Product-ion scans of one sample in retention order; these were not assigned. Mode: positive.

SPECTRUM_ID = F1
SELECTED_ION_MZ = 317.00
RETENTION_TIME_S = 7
57.069   3%
59.031   15%
73.046   8%
75.025   3%
87.063   4%
98.984   100%
152.061   5%
153.070   7%
164.873   3%
174.990   19%
174.993   11%
176.988   3%
215.025   4%
251.004   3%
END

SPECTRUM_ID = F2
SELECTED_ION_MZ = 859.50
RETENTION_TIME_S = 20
80.948   100%
82.945   37%
90.976   51%
107.966   59%
158.962   20%
216.920   32%
216.923   34%
216.928   15%
218.919   14%
226.951   61%
243.940   16%
517.771   11%
566.700   11%
590.724   11%
591.719   11%
624.657   14%
648.670   13%
708.618   11%
732.658   11%
END

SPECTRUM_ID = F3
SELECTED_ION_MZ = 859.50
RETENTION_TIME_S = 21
107.966   27%
142.938   35%
164.921   100%
164.924   41%
164.926   26%
590.714   34%
608.668   27%
710.663   29%
728.606   25%
732.635   33%
732.644   45%
732.652   39%
732.658   34%
750.587   24%
750.592   32%
750.598   37%
750.612   35%
752.581   30%
754.592   23%
END

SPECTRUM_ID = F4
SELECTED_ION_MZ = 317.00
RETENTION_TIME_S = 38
59.032   19%
73.047   9%
98.984   100%
98.990   19%
99.062   4%
152.061   6%
174.986   9%
174.993   25%
176.984   7%
176.990   9%
204.979   6%
218.941   6%
233.037   7%
252.998   6%
311.309   6%
END

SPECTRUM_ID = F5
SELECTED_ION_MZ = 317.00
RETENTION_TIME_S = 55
59.030   8%
73.046   4%
98.984   100%
174.993   20%
176.988   6%
233.036   4%
251.000   4%
283.049   3%
284.045   3%
289.848   3%
311.309   4%
END

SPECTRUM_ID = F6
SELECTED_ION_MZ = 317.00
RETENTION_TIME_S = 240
59.031   2%
77.039   2%
80.973   2%
98.982   33%
98.984   100%
98.986   40%
115.055   2%
153.071   4%
173.061   2%
174.989   3%
174.990   4%
174.992   7%
174.993   7%
174.994   5%
174.996   2%
174.997   2%
176.987   3%
176.988   3%
176.990   2%
176.992   2%
215.028   2%
217.123   2%
END

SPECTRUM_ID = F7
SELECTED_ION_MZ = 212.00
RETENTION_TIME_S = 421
77.039   58%
79.053   34%
91.053   33%
105.072   33%
107.048   33%
107.085   29%
115.054   32%
119.086   40%
128.063   29%
129.069   25%
133.101   32%
134.033   34%
134.037   37%
162.031   100%
163.038   29%
179.033   40%
190.027   78%
190.030   79%
191.002   40%
207.032   59%
208.036   73%
END

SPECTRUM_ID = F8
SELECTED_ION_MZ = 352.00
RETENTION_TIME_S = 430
59.032   70%
69.069   21%
73.048   30%
96.079   25%
99.062   25%
113.109   29%
114.094   48%
123.081   26%
157.101   21%
189.091   21%
209.163   100%
209.169   31%
227.177   27%
322.249   89%
322.254   58%
323.254   27%
340.257   83%
340.260   74%
340.266   52%
341.095   22%
END

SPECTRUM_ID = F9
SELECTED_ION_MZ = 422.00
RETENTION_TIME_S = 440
89.060   77%
133.087   100%
149.059   12%
159.079   10%
175.074   12%
177.094   10%
177.112   32%
187.112   12%
221.141   12%
233.121   10%
267.104   10%
273.110   15%
273.123   17%
371.226   12%
415.132   12%
415.238   13%
415.253   33%
415.257   30%
415.265   15%
END

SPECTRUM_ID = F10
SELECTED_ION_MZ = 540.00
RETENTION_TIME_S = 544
87.044   19%
89.057   33%
89.059   66%
89.061   39%
89.063   24%
99.043   28%
133.083   26%
133.086   100%
133.088   43%
133.090   23%
136.060   36%
136.063   39%
177.110   31%
177.112   28%
177.113   23%
177.114   28%
217.084   19%
229.120   19%
271.138   19%
503.227   20%
515.185   24%
523.267   23%
END

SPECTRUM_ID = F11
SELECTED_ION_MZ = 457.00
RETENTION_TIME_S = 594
57.033   56%
59.049   58%
115.074   71%
120.081   48%
133.085   56%
133.103   55%
149.098   48%
190.094   92%
190.098   100%
191.099   42%
207.102   48%
443.201   49%
443.214   51%
447.204   50%
453.192   42%
455.108   60%
455.117   87%
END

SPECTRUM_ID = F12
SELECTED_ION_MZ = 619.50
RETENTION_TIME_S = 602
87.044   20%
89.059   69%
133.087   100%
177.110   32%
177.113   55%
221.139   15%
571.341   18%
601.258   18%
606.373   18%
611.325   18%
END

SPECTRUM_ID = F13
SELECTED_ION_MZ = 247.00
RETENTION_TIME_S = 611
91.054   37%
105.069   43%
115.055   37%
119.086   100%
128.061   62%
128.064   59%
129.068   40%
129.070   44%
131.084   38%
131.086   55%
141.069   53%
143.084   40%
143.085   40%
143.087   42%
143.088   42%
145.098   40%
145.100   45%
145.102   45%
145.103   46%
157.101   41%
159.118   48%
173.097   39%
END

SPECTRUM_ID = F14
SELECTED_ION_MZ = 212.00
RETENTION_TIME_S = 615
77.038   39%
79.053   35%
79.055   41%
91.054   48%
93.069   39%
105.070   42%
119.083   41%
119.086   44%
128.060   43%
128.062   100%
129.069   38%
129.071   38%
133.064   38%
133.101   35%
141.068   35%
141.069   51%
141.070   40%
141.071   41%
142.077   36%
143.085   38%
145.100   35%
207.032   44%
END

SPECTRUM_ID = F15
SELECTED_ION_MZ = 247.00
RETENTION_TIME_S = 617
91.054   54%
105.068   43%
117.070   45%
119.083   40%
119.086   100%
128.061   47%
129.069   46%
129.071   52%
131.086   63%
133.102   43%
141.069   41%
142.078   50%
143.085   40%
143.087   46%
143.089   40%
145.100   74%
145.102   59%
145.103   59%
145.104   41%
155.084   52%
157.102   51%
159.116   45%
END

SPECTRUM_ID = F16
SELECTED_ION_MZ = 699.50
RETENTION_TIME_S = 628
89.060   46%
133.085   100%
175.095   22%
177.113   58%
679.395   34%
679.409   59%
679.417   46%
680.401   23%
696.428   79%
696.433   59%
696.441   65%
696.454   34%
697.438   35%
697.443   35%
697.454   26%
END

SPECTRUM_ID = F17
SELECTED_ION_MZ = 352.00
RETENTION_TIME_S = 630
59.031   100%
59.032   49%
73.047   47%
119.084   35%
119.088   41%
121.064   34%
121.099   35%
121.102   32%
123.079   32%
131.085   32%
131.087   56%
133.102   38%
135.081   51%
143.085   34%
145.100   57%
145.103   35%
157.101   34%
159.116   44%
159.118   32%
161.094   35%
173.096   35%
177.087   32%
END

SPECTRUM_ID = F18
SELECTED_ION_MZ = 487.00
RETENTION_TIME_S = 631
121.101   16%
125.000   83%
137.095   26%
145.103   18%
149.098   21%
153.031   40%
181.062   100%
181.067   28%
199.110   16%
294.073   16%
398.340   18%
398.344   19%
421.204   21%
439.208   18%
481.207   16%
481.254   17%
483.215   19%
483.251   14%
485.215   36%
485.231   17%
END

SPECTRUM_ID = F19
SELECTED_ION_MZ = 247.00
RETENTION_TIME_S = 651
57.069   39%
79.054   42%
81.070   41%
91.055   39%
95.085   45%
105.069   57%
105.071   45%
119.086   100%
128.062   41%
131.087   49%
133.101   50%
135.080   40%
143.084   53%
145.099   41%
145.100   39%
145.102   55%
147.116   52%
174.052   41%
174.053   100%
174.055   76%
174.056   73%
174.057   55%
END

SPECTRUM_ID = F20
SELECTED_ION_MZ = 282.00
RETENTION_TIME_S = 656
91.054   43%
93.070   38%
95.085   51%
105.069   62%
105.071   41%
119.084   60%
119.087   41%
121.102   46%
131.085   46%
133.102   60%
142.079   42%
143.084   46%
143.087   44%
143.089   47%
145.100   47%
145.101   100%
147.117   43%
155.085   43%
159.118   63%
171.117   57%
171.119   37%
173.132   37%
END

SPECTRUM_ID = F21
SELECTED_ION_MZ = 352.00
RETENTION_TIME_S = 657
59.031   100%
59.033   33%
73.046   44%
73.048   44%
81.070   33%
95.085   47%
107.085   39%
119.083   33%
119.086   46%
121.101   36%
131.086   32%
133.098   33%
135.081   35%
145.099   33%
157.101   41%
159.116   34%
159.118   44%
161.094   35%
161.096   38%
171.116   33%
171.117   33%
173.095   38%
END

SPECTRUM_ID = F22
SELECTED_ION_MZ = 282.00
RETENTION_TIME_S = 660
55.054   39%
81.069   37%
95.085   34%
107.085   44%
117.070   35%
119.086   100%
121.102   39%
131.085   41%
131.088   41%
133.102   39%
143.084   41%
143.085   39%
143.087   36%
145.099   36%
145.100   50%
145.102   51%
157.101   46%
159.115   36%
169.101   36%
271.057   39%
271.059   36%
271.061   45%
END

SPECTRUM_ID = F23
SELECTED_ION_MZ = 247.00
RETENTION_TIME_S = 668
57.069   39%
79.055   41%
91.054   45%
91.056   40%
98.984   60%
105.069   77%
107.085   40%
115.055   37%
119.086   100%
119.088   50%
121.101   40%
129.070   38%
131.084   41%
131.086   55%
133.100   48%
133.102   47%
143.085   57%
143.088   41%
145.099   44%
145.100   63%
145.102   52%
165.125   39%
END

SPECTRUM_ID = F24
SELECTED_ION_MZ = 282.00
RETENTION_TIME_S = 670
81.069   43%
91.054   40%
105.070   46%
109.102   46%
119.086   100%
133.101   54%
141.069   56%
141.070   44%
143.087   51%
145.100   46%
145.102   55%
145.103   40%
157.098   43%
157.099   43%
157.101   54%
157.102   48%
159.116   43%
159.118   40%
161.094   48%
269.077   46%
269.079   60%
269.080   49%
END

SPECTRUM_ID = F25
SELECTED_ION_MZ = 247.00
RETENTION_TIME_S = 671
85.064   56%
91.053   46%
91.055   56%
95.086   43%
98.985   47%
105.069   60%
107.085   57%
119.086   100%
119.088   41%
121.100   63%
128.062   46%
131.085   72%
131.087   46%
133.100   65%
143.085   40%
145.100   53%
145.102   51%
157.101   40%
159.116   42%
165.127   80%
165.128   50%
165.129   53%
END

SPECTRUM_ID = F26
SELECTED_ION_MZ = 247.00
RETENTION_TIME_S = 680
81.071   42%
91.054   56%
98.985   43%
105.070   51%
107.085   46%
115.053   41%
119.083   43%
119.086   100%
121.102   48%
129.069   47%
131.085   50%
131.088   51%
133.100   46%
133.102   56%
143.085   53%
143.088   48%
145.100   62%
145.102   62%
145.103   51%
157.102   50%
159.115   42%
159.116   42%
END

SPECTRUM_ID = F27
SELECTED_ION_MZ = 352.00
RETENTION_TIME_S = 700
59.029   55%
59.031   62%
59.033   89%
59.049   100%
73.046   65%
81.070   40%
93.069   48%
95.086   40%
107.084   52%
119.085   60%
121.101   47%
123.081   43%
131.085   55%
133.102   81%
145.099   47%
149.095   39%
159.116   40%
159.118   48%
159.119   44%
171.117   36%
171.119   36%
311.312   39%
END

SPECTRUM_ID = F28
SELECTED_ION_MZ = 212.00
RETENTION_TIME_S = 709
55.053   39%
77.038   100%
77.040   35%
79.054   51%
81.069   36%
91.054   51%
91.056   45%
93.069   50%
93.071   33%
95.087   36%
105.068   48%
105.070   54%
119.086   73%
128.062   43%
131.086   34%
133.065   43%
133.102   49%
157.101   34%
165.068   35%
191.001   40%
207.032   35%
207.035   33%
END

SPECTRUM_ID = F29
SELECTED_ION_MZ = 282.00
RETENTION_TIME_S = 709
81.070   48%
91.054   40%
107.086   38%
119.084   40%
119.086   75%
119.088   40%
121.101   38%
131.085   52%
133.101   53%
143.084   38%
143.086   50%
143.087   40%
145.101   49%
145.102   57%
145.103   57%
149.023   42%
159.117   48%
167.032   49%
167.034   100%
167.036   41%
171.115   40%
171.116   55%
END

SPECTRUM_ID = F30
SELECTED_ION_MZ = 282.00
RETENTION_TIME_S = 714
79.054   34%
81.071   35%
91.055   34%
93.070   46%
98.024   36%
119.083   36%
119.086   100%
121.065   36%
131.085   55%
131.088   34%
133.100   35%
133.102   56%
143.085   37%
143.087   40%
145.100   35%
145.102   40%
155.086   42%
157.101   56%
159.082   39%
159.118   38%
169.102   34%
171.117   45%
END

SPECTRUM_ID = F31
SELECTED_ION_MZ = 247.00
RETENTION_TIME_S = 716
55.055   37%
57.070   36%
67.054   33%
81.070   36%
91.053   47%
93.070   41%
98.984   62%
105.069   63%
119.084   45%
119.086   100%
119.088   48%
129.069   45%
131.086   46%
133.102   42%
141.069   48%
142.077   35%
143.084   36%
143.087   33%
145.101   34%
145.102   49%
159.115   36%
161.100   35%
END

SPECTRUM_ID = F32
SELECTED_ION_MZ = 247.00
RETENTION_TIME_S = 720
57.069   45%
91.054   41%
93.071   36%
95.086   36%
98.984   45%
98.986   35%
105.069   54%
107.086   33%
117.069   38%
119.085   100%
119.088   41%
121.101   44%
128.061   38%
129.071   32%
131.085   42%
133.101   58%
143.086   43%
145.101   41%
145.102   50%
147.116   33%
157.101   35%
161.096   37%
END

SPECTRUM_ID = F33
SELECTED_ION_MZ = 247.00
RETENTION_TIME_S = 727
55.054   39%
98.984   44%
98.986   37%
105.069   35%
107.086   40%
119.085   100%
119.088   42%
121.065   40%
133.101   77%
133.103   58%
145.100   51%
145.102   39%
147.116   46%
147.117   38%
159.118   36%
161.095   42%
161.096   43%
161.097   35%
161.132   47%
161.133   55%
175.149   37%
231.175   51%
END

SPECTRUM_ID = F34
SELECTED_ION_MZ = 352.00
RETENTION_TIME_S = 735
59.031   100%
59.049   49%
73.046   52%
73.049   35%
79.054   33%
81.069   34%
91.057   33%
95.086   35%
101.058   46%
101.060   52%
119.085   62%
121.101   38%
131.085   53%
133.101   42%
143.085   49%
145.100   34%
145.102   36%
157.099   36%
157.101   39%
159.116   42%
159.118   37%
173.132   38%
END

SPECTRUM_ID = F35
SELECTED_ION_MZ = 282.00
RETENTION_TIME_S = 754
91.054   62%
107.084   40%
119.083   45%
119.086   100%
121.102   38%
129.069   41%
131.086   46%
133.101   57%
143.085   48%
143.087   45%
145.100   63%
145.102   49%
147.080   38%
147.115   40%
147.117   42%
147.118   48%
149.023   54%
149.024   45%
159.116   46%
159.118   41%
169.102   39%
183.116   50%
END

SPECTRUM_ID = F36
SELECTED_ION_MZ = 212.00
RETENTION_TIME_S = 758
55.054   92%
67.053   36%
67.054   100%
67.056   39%
69.070   40%
69.071   42%
79.055   47%
81.070   77%
83.086   40%
91.054   50%
91.056   37%
93.070   42%
95.085   92%
95.087   63%
105.070   42%
107.085   36%
109.100   38%
109.103   48%
119.086   46%
128.061   38%
129.070   46%
133.101   44%
END

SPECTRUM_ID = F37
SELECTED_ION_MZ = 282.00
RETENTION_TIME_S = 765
91.054   51%
105.069   52%
119.083   50%
119.086   100%
121.101   44%
131.084   52%
131.086   45%
133.064   48%
133.100   43%
145.099   43%
145.100   58%
145.102   45%
157.101   45%
157.102   44%
169.101   44%
171.117   57%
201.046   68%
201.047   65%
252.116   75%
279.090   45%
279.091   50%
279.093   60%
END

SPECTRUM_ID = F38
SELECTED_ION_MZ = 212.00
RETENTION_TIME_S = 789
55.054   73%
67.054   100%
67.056   38%
69.069   46%
77.038   39%
79.055   48%
81.068   38%
81.070   76%
81.072   50%
91.054   61%
91.056   44%
95.085   74%
95.087   53%
105.069   44%
107.084   39%
109.102   40%
119.083   48%
119.086   64%
131.085   49%
133.101   42%
141.070   49%
207.030   44%
END

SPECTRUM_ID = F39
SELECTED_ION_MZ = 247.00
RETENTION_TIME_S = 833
55.054   42%
57.069   60%
67.054   41%
67.055   45%
73.047   49%
81.069   45%
91.054   41%
95.085   41%
98.984   100%
98.986   72%
105.070   57%
119.084   74%
133.101   59%
143.085   44%
145.100   51%
159.116   48%
165.069   52%
165.070   52%
211.073   61%
211.074   94%
211.076   83%
211.077   61%
END

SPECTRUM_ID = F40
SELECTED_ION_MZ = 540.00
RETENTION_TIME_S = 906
107.085   34%
109.101   38%
121.101   31%
133.101   35%
184.070   36%
184.072   100%
184.073   90%
184.075   54%
184.076   53%
184.077   46%
184.080   29%
236.148   42%
236.150   35%
236.152   38%
509.313   29%
511.340   36%
511.342   33%
515.302   29%
520.362   60%
520.364   43%
527.268   31%
527.333   32%
END

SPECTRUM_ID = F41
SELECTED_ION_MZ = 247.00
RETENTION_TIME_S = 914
55.054   100%
55.056   33%
57.069   60%
57.070   69%
67.054   55%
69.070   76%
79.053   36%
81.068   41%
81.070   62%
81.072   38%
83.084   53%
91.055   36%
93.070   41%
95.086   64%
98.982   35%
98.984   78%
98.986   35%
109.102   33%
119.087   40%
121.101   51%
133.102   43%
135.117   36%
END

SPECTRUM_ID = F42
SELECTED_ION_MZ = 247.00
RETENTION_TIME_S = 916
55.054   71%
57.070   60%
67.054   48%
69.069   46%
69.071   70%
79.054   42%
81.070   54%
83.086   42%
91.054   32%
93.068   34%
93.070   47%
95.086   62%
98.984   100%
98.987   42%
105.069   42%
105.071   31%
109.101   37%
119.086   34%
121.100   49%
121.102   44%
135.115   33%
149.133   33%
END

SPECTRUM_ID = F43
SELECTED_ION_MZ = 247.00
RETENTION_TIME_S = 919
55.054   59%
55.056   42%
57.069   68%
57.071   48%
67.054   32%
67.055   40%
69.070   62%
69.071   38%
79.054   51%
81.070   56%
81.072   42%
93.070   44%
95.085   47%
98.984   100%
98.987   48%
105.070   35%
107.085   43%
119.085   53%
121.101   39%
121.103   34%
133.101   40%
145.102   37%
END

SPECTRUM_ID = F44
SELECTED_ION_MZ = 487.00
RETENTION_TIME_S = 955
59.048   13%
89.060   19%
121.100   19%
133.087   13%
147.116   13%
477.300   16%
479.318   18%
479.349   87%
479.353   100%
479.358   46%
479.367   15%
480.348   29%
480.355   38%
480.364   15%
481.290   16%
481.326   20%
481.353   14%
483.309   14%
483.345   16%
485.326   19%
END

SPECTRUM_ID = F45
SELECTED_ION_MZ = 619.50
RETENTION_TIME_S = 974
89.060   42%
133.085   100%
135.080   46%
177.110   32%
177.113   43%
371.228   28%
459.282   40%
569.279   43%
569.294   67%
570.292   37%
591.258   36%
591.265   49%
591.270   74%
591.278   49%
592.278   32%
597.447   25%
614.480   43%
END

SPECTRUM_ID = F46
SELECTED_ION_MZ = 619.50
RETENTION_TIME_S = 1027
109.101   48%
553.170   45%
567.172   56%
569.169   46%
581.399   41%
593.145   84%
593.152   100%
593.157   81%
594.149   65%
594.157   83%
595.145   59%
595.150   66%
595.165   82%
596.151   66%
596.156   58%
596.163   62%
597.140   58%
597.160   55%
598.161   56%
617.149   41%
END

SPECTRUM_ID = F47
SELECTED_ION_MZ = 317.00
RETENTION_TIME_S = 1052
55.054   3%
59.031   8%
71.085   3%
75.027   35%
81.071   4%
93.070   3%
98.984   100%
149.022   3%
163.039   8%
163.042   4%
174.990   9%
174.995   6%
174.998   5%
176.989   4%
END

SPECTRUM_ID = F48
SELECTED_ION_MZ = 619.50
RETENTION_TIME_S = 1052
565.152   53%
565.157   51%
567.153   36%
567.160   27%
569.150   30%
593.152   48%
593.160   29%
595.142   36%
595.150   35%
596.156   26%
597.148   27%
611.155   42%
611.163   100%
611.171   48%
612.165   36%
613.158   37%
613.165   37%
614.166   28%
END

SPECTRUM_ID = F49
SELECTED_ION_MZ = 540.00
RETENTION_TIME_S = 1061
95.087   17%
133.085   28%
204.959   17%
248.949   52%
250.251   18%
252.266   17%
262.255   17%
264.268   83%
266.959   19%
278.279   29%
278.284   100%
278.289   37%
282.281   22%
352.247   19%
393.101   19%
494.489   19%
506.494   25%
507.496   17%
519.436   22%
521.454   17%
536.507   25%
END

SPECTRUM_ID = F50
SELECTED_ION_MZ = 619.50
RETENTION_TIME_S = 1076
283.261   50%
334.239   36%
352.250   46%
583.423   41%
583.433   67%
583.443   57%
584.439   34%
585.453   58%
588.452   48%
588.457   44%
588.462   55%
607.428   53%
607.433   67%
607.443   49%
609.265   100%
609.272   93%
609.436   49%
609.454   50%
609.459   40%
END

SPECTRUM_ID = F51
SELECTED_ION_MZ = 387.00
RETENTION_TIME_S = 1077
71.085   53%
73.048   48%
81.071   83%
95.085   90%
97.101   52%
109.102   60%
121.102   63%
135.116   58%
135.118   64%
147.115   100%
147.116   76%
147.117   65%
147.118   65%
149.022   57%
149.130   52%
149.133   58%
161.131   82%
161.133   64%
175.147   69%
175.148   57%
175.149   64%
215.180   51%
END

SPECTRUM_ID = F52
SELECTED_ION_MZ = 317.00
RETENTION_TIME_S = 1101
57.069   7%
59.031   31%
73.046   13%
75.026   85%
76.026   5%
77.024   6%
98.984   100%
99.062   9%
174.993   9%
END

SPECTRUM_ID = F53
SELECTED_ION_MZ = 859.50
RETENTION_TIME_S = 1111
184.071   100%
826.516   17%
826.531   27%
826.536   29%
826.542   32%
826.551   24%
826.575   17%
827.531   29%
827.537   19%
827.555   14%
828.538   11%
830.590   14%
830.607   9%
831.619   11%
837.459   9%
841.643   9%
END

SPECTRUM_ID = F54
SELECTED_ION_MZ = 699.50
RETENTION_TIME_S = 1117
184.073   100%
END

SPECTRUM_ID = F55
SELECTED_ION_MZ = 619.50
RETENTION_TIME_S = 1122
69.069   57%
81.069   51%
95.085   76%
264.265   58%
352.256   70%
545.252   92%
545.259   86%
589.478   51%
591.251   59%
591.261   60%
591.489   53%
595.464   51%
603.226   72%
603.529   60%
605.265   81%
605.275   94%
613.477   51%
615.493   100%
END

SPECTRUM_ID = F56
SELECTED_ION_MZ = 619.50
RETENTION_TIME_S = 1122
119.034   61%
133.050   84%
264.270   84%
311.314   100%
545.255   69%
595.471   62%
603.221   85%
603.226   90%
603.536   60%
605.275   99%
615.493   89%
615.503   89%
END

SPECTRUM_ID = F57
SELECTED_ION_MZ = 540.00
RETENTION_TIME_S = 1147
121.099   70%
135.118   74%
149.134   63%
521.447   73%
521.454   84%
521.456   100%
521.458   84%
521.465   64%
END

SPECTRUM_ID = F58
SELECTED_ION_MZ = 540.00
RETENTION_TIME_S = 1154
57.070   92%
81.069   86%
81.071   69%
83.085   69%
95.085   88%
97.102   51%
109.101   74%
121.102   50%
123.118   62%
135.115   50%
521.445   48%
521.449   77%
521.452   100%
521.454   77%
521.456   71%
521.463   53%
522.459   56%
END

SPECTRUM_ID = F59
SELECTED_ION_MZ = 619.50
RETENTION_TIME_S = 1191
59.032   38%
69.070   49%
73.047   44%
119.034   100%
133.049   100%
311.310   92%
311.317   63%
593.152   78%
595.145   39%
595.152   44%
603.531   45%
603.541   45%
END

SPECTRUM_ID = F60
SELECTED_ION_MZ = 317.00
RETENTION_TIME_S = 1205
59.032   67%
73.047   30%
73.056   5%
75.025   12%
87.062   9%
97.100   8%
98.984   100%
99.062   14%
101.079   5%
113.077   5%
143.123   6%
174.991   5%
311.312   9%
END

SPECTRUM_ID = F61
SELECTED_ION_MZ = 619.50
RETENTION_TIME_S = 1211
59.032   33%
73.045   41%
81.070   33%
119.033   58%
133.050   98%
311.305   42%
311.312   100%
311.315   66%
603.531   57%
604.524   41%
END

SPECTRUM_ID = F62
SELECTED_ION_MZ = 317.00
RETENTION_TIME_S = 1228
55.053   4%
57.069   5%
59.031   44%
61.030   4%
69.067   4%
73.047   24%
75.027   9%
87.064   6%
98.984   100%
99.064   10%
111.119   4%
127.093   4%
174.991   9%
215.026   4%
311.314   11%
END

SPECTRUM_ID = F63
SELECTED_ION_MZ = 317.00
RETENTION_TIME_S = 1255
59.031   38%
73.047   17%
75.027   10%
87.062   7%
98.984   100%
99.064   13%
127.095   5%
152.061   7%
153.067   7%
164.871   8%
165.877   5%
174.991   12%
176.988   7%
178.888   7%
311.308   7%
END

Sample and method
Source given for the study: Water
Preparation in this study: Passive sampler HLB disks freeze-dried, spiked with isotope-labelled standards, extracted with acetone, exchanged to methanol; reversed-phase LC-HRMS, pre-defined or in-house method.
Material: river water passive sampler extract
Method: in-house method, reversed-phase LC-HRMS
